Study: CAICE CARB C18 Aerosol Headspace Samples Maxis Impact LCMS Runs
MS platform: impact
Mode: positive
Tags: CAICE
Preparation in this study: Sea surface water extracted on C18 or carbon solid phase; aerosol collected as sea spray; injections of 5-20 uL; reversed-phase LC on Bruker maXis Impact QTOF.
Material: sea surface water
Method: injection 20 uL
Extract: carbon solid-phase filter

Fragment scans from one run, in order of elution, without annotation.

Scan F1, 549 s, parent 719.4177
129.9927 3
203.1139 3
228.9844 12
262.9798 3
266.8799 4
269.0074 5
308.1297 4
344.7949 4
364.2192 3
383.2169 3
390.8751 4
392.9946 7
393.9847 3
441.2427 5
607.3906 4
639.5684 3
715.4908 3
719.4272 100

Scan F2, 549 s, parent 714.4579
159.0780 36
160.0840 12
277.9728 14
307.1302 62
308.1414 24
325.1387 24
326.1466 15
363.1901 17
455.1835 15
473.1928 100
474.1972 27
475.1995 15
496.2766 15
497.2600 15
529.2573 19
530.2586 13
553.3461 24
610.4034 14

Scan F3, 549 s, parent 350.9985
93.0340 9
104.9925 100
161.1273 7
184.8883 22
186.0993 6
186.9977 80
188.0033 13
193.9773 6
212.8957 10
213.0146 10
268.9988 48
280.9613 8
296.9121 6
314.9315 6
327.0474 7
336.9713 7
337.1392 9
349.2845 7

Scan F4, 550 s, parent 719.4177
104.9920 13
129.9927 14
177.0168 13
228.9858 41
268.7054 12
268.9984 13
294.9947 13
307.1530 12
326.9539 13
348.9070 12
370.1917 12
386.2123 15
390.8806 14
441.2484 15
474.1842 15
492.3700 14
549.0040 12
719.4224 100

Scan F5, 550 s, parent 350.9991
104.9926 100
182.8960 11
184.1891 7
184.8904 26
185.8923 8
186.8841 6
186.9969 42
188.0031 7
189.0105 8
202.9665 6
217.1968 7
225.8920 12
262.1646 9
266.9936 7
269.0034 18
314.2542 7
316.2173 10
329.0319 7

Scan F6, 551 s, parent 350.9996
104.9923 100
106.0041 13
123.0042 11
135.1164 9
184.8903 26
184.9862 16
185.8878 14
186.9968 73
188.0017 12
189.0076 10
190.0098 8
207.8772 10
269.0004 13
270.0078 7
275.1588 8
292.2009 7
296.9106 7
296.9345 9

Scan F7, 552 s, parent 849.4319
104.9947 9
186.1727 9
186.9986 13
189.1118 12
228.9890 8
269.0003 9
391.2780 8
444.9171 9
451.3323 11
585.8275 8
626.0977 9
661.2275 8
674.8575 8
685.4383 100
686.4457 31
686.5618 9
687.4351 12
740.1570 9

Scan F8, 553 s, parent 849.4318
104.9922 18
175.1303 14
186.1076 8
189.1051 15
191.1408 8
199.1826 10
204.0531 10
245.1974 8
279.0116 9
342.8961 9
353.0670 10
541.7831 9
574.3141 9
589.1965 8
684.3022 12
685.4365 93
686.4379 100
847.8975 10

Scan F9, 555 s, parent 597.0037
92.0793 14
104.9914 33
184.8886 26
186.9965 72
187.9922 20
266.8889 26
267.9074 13
269.0001 100
269.0380 13
269.9998 14
270.0386 14
281.3147 13
310.3180 26
349.9204 14
350.9962 27
365.2424 14
515.3560 13
554.9700 13

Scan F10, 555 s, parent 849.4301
128.9519 7
176.0868 6
186.9919 11
188.1449 8
189.1418 6
228.9881 9
269.0059 7
289.1631 6
293.9914 7
322.1322 6
438.9226 7
455.8509 6
545.4734 6
601.9883 6
685.4380 100
686.2750 7
686.4361 38
687.4486 18

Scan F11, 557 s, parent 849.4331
104.9934 9
169.1584 9
186.9958 15
222.9342 9
254.9862 8
291.9663 9
292.1124 7
357.3354 8
431.2410 8
446.9914 8
457.7506 9
475.0261 9
553.3172 9
633.5181 8
655.1207 9
685.4362 100
686.4407 54
687.4492 11

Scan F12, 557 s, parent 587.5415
95.0939 3
159.0818 4
184.8950 5
228.9932 3
266.9276 3
286.9358 3
287.1144 3
291.2466 4
308.8842 3
362.8599 3
426.2222 3
507.3456 5
549.3679 5
558.0121 5
567.4807 5
584.4906 4
585.5724 4
587.5495 100

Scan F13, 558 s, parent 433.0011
104.9922 96
109.1008 8
120.0840 8
129.9829 15
141.9455 8
184.8919 33
186.9981 100
187.9976 9
209.0630 8
251.1682 9
266.8888 9
269.0001 36
303.2660 10
311.3040 9
349.2690 8
417.1694 8
431.3030 9
431.3297 10

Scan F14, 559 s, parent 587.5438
97.1018 6
185.1080 5
188.0114 6
188.9943 5
191.1106 7
287.0066 6
300.9537 5
348.9095 6
357.1665 6
383.7429 6
423.3534 5
447.3533 5
456.0295 5
483.3084 6
501.4173 6
584.8921 5
585.3849 6
587.5483 100

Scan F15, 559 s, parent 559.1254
207.0359 14
223.0654 23
224.0650 23
224.1384 14
225.0598 24
228.9822 27
281.0552 27
283.0499 18
299.0690 18
300.0724 17
301.0655 50
355.0659 18
356.0724 22
357.0699 65
358.0722 20
371.1664 17
373.1000 25
559.1288 100

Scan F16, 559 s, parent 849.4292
186.9968 12
190.1277 7
275.9048 7
346.7919 7
401.2610 7
433.0045 7
463.9406 9
469.2022 7
544.0397 6
598.9003 7
619.2057 6
645.2137 7
684.9476 9
685.4376 100
685.5823 7
686.4363 41
687.4495 23
768.1255 6

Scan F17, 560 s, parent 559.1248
223.0650 25
224.0720 26
225.0629 43
227.0468 14
228.9904 22
266.9981 14
268.9858 24
270.9954 15
281.0582 24
284.0564 14
285.0183 15
301.0565 13
356.0745 45
357.0696 48
358.0651 18
489.3811 13
518.3626 16
559.1303 100

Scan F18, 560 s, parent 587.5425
98.9030 8
129.9941 9
156.9446 7
185.1188 9
186.9903 7
195.1008 9
247.2037 7
251.1430 10
302.2245 7
344.9994 8
403.3909 8
471.1468 8
477.4739 8
527.3610 8
535.4745 7
541.3436 7
558.0007 8
587.5479 100

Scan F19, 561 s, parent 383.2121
104.9922 15
137.9837 8
138.9947 9
165.1606 7
166.0742 8
184.8901 8
196.0907 9
214.1510 7
219.0706 7
241.9202 7
301.2117 100
301.7544 10
302.2130 26
302.2486 10
324.3452 8
369.1243 9
381.2576 9
381.3236 11

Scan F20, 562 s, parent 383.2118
95.0822 15
151.1179 11
164.1476 17
164.9307 13
170.0908 14
175.1437 13
184.8899 13
220.1402 10
243.1279 10
282.0924 13
285.1197 11
301.1422 12
301.2136 100
301.8442 13
302.2200 34
303.2128 13
337.2927 10
339.2456 9

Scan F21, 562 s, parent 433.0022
91.0176 10
101.0624 10
104.9933 62
107.0006 12
128.9609 11
184.8874 14
186.9986 100
187.9977 17
188.9696 11
189.0078 11
189.1637 11
207.8915 11
266.9774 11
267.9009 19
269.0020 32
299.2484 10
355.0125 13
431.2718 16

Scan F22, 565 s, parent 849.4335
175.0645 8
187.0023 10
189.1419 8
191.1380 9
228.9751 8
269.0028 10
293.9984 9
347.2400 8
447.0294 8
488.8203 9
644.9508 10
670.9578 9
685.4347 100
685.6293 8
685.8168 12
686.4355 76
687.4369 30
771.4637 8

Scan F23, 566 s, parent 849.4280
104.9922 14
186.1347 23
186.9968 23
187.0229 10
228.9858 14
229.9722 10
261.0679 9
269.0089 9
292.9628 9
364.1716 9
427.2655 10
443.2158 9
468.9781 13
517.3262 11
685.4391 100
685.5460 10
686.4398 87
687.4440 21

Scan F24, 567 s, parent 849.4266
115.1179 11
183.8224 11
186.1321 14
189.1337 19
250.2079 12
293.0548 12
371.1552 12
383.2095 12
458.0020 13
495.1497 14
534.0675 13
603.2580 14
624.7055 12
685.4368 100
686.4395 75
686.5046 12
687.5588 15
688.4338 17

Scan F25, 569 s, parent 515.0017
104.9923 51
138.1777 11
184.8894 30
184.9970 10
185.8987 10
185.9801 9
186.9972 100
187.9981 9
188.0359 12
266.8939 27
269.0054 37
346.7881 10
347.9370 10
401.3684 12
415.3270 11
475.3253 10
495.4681 10
513.4369 19

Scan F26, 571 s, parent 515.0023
104.9922 40
162.1867 9
184.8928 12
186.8962 9
186.9977 100
187.9976 12
217.0884 9
221.1534 9
238.1646 10
247.9106 9
259.1020 9
269.0007 56
284.8578 9
313.2610 10
392.9986 9
433.0102 9
435.3097 12
513.4500 21

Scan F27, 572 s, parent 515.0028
104.9910 62
105.9990 9
135.1208 8
144.0760 8
179.1450 9
184.8900 28
186.9977 100
187.0336 9
261.2155 10
266.8939 13
267.9023 10
269.0002 66
283.8483 8
306.8672 8
433.3395 11
435.3070 16
512.4597 13
513.4447 14

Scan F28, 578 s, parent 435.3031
101.9901 12
104.9923 99
184.8920 38
185.8878 10
186.9977 100
187.9998 19
207.8856 11
225.9041 13
233.2008 11
269.0010 61
269.2271 9
352.2344 9
361.1739 10
373.9814 9
378.0261 9
415.2502 11
433.3212 18
435.3079 28

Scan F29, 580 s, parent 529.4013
102.9523 5
104.9948 4
107.9654 4
129.9913 5
202.9664 5
213.0639 5
241.9417 4
253.1952 5
268.9890 4
283.2620 4
319.2583 4
328.8658 5
358.1476 5
404.1176 5
433.3783 6
451.2516 4
527.4630 9
529.4084 100

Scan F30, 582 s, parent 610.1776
149.0433 20
184.8948 23
221.0875 70
239.0975 28
266.9978 34
281.0494 45
281.3032 20
282.2843 42
285.0101 24
286.0092 28
299.0641 52
310.3149 58
328.3512 27
355.0719 100
356.0677 50
357.0643 32
400.9855 38
419.0070 18
